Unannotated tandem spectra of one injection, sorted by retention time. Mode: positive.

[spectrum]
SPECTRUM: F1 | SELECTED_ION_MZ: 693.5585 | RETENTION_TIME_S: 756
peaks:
104.1105 5%
115.0779 3%
135.0005 4%
158.9692 5%
178.1234 5%
183.0656 3%
213.1078 4%
216.9155 4%
218.0552 4%
226.9541 10%
237.1125 5%
270.1326 4%
307.1471 3%
345.1242 3%
351.0416 4%
353.2585 8%
361.2297 3%
363.2869 7%
419.3507 4%
458.3206 3%
482.8107 3%
693.5642 100%

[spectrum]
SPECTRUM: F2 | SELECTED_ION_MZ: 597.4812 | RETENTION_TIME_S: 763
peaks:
83.0913 2%
90.9835 2%
135.0056 3%
158.9662 3%
164.0798 2%
179.0719 2%
209.1159 2%
226.9507 2%
235.1317 2%
237.1035 2%
240.2346 2%
253.1124 2%
267.1214 2%
282.2846 2%
295.1864 2%
306.1285 3%
307.0284 2%
312.1506 2%
324.8983 2%
335.1768 2%
340.1372 2%
597.4843 100%

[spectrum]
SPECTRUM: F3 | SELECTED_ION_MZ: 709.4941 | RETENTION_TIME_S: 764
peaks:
135.0056 18%
136.0088 5%
195.0993 6%
221.1108 6%
226.9584 6%
267.1137 5%
283.1135 5%
325.2046 5%
361.2820 6%
369.2766 5%
381.1873 5%
383.1953 5%
411.2391 6%
495.2498 5%
551.3213 6%
607.3878 6%
641.5084 100%
642.4421 5%
642.5148 35%
643.5203 7%
644.5347 8%
663.4430 5%

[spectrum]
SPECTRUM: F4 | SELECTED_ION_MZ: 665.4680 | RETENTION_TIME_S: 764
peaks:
157.1066 8%
175.1377 4%
226.9590 5%
235.1604 4%
237.1130 4%
240.1351 4%
247.8339 4%
311.2858 6%
322.9851 4%
380.2372 7%
437.2795 8%
447.2910 7%
461.2302 4%
467.2047 4%
505.3333 7%
597.4231 4%
597.4822 100%
598.3600 5%
598.4935 24%
599.4926 12%
611.4022 4%
663.4135 4%

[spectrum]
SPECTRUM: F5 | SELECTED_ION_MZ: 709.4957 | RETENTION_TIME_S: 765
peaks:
89.0634 4%
90.9593 4%
90.9845 4%
109.1026 3%
132.1057 10%
135.0039 10%
159.0415 3%
177.1121 3%
226.9613 3%
251.1280 3%
261.1175 4%
294.1716 4%
325.1604 3%
337.2613 3%
347.1618 5%
436.1932 5%
607.3929 4%
641.5125 100%
642.4359 5%
642.5163 32%
643.5089 12%
707.4457 3%

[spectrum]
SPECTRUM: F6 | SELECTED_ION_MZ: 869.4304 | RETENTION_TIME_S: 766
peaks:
99.0859 3%
115.1211 4%
135.0430 4%
147.1055 5%
154.0586 4%
158.9658 14%
179.0640 3%
191.0998 4%
221.1096 3%
226.9520 100%
248.0050 5%
255.9749 3%
268.9574 4%
294.1080 3%
409.0792 4%
597.4767 11%
598.4891 7%
635.4099 4%

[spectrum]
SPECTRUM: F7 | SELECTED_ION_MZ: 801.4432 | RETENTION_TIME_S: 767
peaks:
90.9811 16%
127.0760 5%
133.0916 5%
145.1213 5%
158.0185 5%
158.9290 4%
158.9655 62%
181.0721 4%
199.0925 6%
226.9518 100%
227.9554 4%
251.1824 5%
379.2220 4%
405.2395 5%
428.2401 4%
459.3758 6%
565.3053 5%
575.3723 5%
597.4285 5%
597.4922 5%
601.3582 4%

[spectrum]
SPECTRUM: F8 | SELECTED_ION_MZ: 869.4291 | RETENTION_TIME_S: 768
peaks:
123.0434 3%
131.1081 3%
158.9657 15%
179.1223 3%
207.0967 4%
226.9518 100%
267.1634 5%
293.1372 7%
294.9389 6%
295.1152 4%
297.0807 4%
317.2019 3%
371.2041 3%
597.4985 13%
598.4885 6%
599.4904 3%

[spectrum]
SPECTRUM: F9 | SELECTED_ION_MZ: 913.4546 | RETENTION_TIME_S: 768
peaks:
158.9678 12%
163.1090 4%
191.1257 4%
226.9518 100%
227.9531 5%
228.9620 4%
270.9745 6%
293.1762 4%
294.9397 11%
298.0317 4%
337.1636 5%
338.1706 4%
370.1768 4%
401.2484 4%
405.2631 4%
427.2001 5%
483.2745 4%
641.5248 6%
642.5147 4%
909.8267 4%
910.7955 5%

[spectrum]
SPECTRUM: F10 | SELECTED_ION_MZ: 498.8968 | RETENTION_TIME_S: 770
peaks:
90.9788 10%
123.0443 13%
151.0413 6%
152.1563 6%
158.9674 45%
181.0911 10%
196.1066 7%
197.0739 8%
209.0816 7%
226.9516 100%
251.0635 6%
251.1613 6%
263.1281 6%
271.0878 6%
281.0658 6%
289.1848 6%
297.1189 6%
303.1003 8%
353.1931 10%
365.1092 7%
370.1808 6%
431.0788 6%

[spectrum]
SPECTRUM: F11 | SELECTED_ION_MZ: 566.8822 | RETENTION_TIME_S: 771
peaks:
123.0805 5%
139.0395 6%
158.9621 13%
161.0244 6%
181.0853 7%
191.0777 6%
193.0836 16%
219.0493 7%
226.9513 100%
231.0652 8%
264.2726 6%
281.1526 6%
282.2765 6%
292.1366 5%
294.9406 10%
295.1204 9%
300.2971 9%
362.9240 10%
383.1124 5%
395.2126 5%
410.2263 5%
564.5981 7%

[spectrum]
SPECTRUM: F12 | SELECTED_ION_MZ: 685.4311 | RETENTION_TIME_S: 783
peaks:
132.9873 5%
135.0029 5%
145.0274 8%
154.0501 5%
165.0537 6%
173.0143 5%
175.1367 6%
220.0295 5%
226.9481 6%
344.2169 7%
345.2389 6%
381.2183 5%
404.2247 5%
462.8004 5%
515.2324 5%
685.4342 100%

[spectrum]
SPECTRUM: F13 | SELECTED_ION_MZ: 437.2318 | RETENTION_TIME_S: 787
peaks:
90.9846 6%
153.0550 12%
177.0922 7%
209.1090 7%
216.0541 6%
219.0968 6%
233.1184 7%
235.0940 6%
256.1321 6%
293.0841 6%
307.1528 7%
366.1573 6%
437.2348 100%

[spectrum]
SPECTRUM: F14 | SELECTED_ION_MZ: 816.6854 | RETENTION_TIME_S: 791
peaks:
147.1059 5%
184.0735 100%
185.0803 4%
191.1258 4%
199.0936 3%
208.0013 11%
385.3702 4%
812.5458 3%
813.5430 3%
813.6198 5%
813.6740 6%
814.5807 4%
814.6102 4%
816.6953 5%

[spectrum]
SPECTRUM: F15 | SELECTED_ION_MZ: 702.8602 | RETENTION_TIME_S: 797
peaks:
90.9821 3%
158.9663 15%
226.9507 100%
294.9369 7%
362.9225 19%
430.9095 7%

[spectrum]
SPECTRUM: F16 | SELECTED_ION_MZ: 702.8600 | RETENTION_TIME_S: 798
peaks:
90.9814 5%
158.9661 20%
226.9510 100%
294.9357 5%
362.9261 18%
430.9154 4%

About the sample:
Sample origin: Mus musculus
Acquired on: maXis 4G
Treatment: vehicle
Time: time point 1
Material: feces
Extract: methanol-water (7:3)
Project: Bile acids gavage experiment
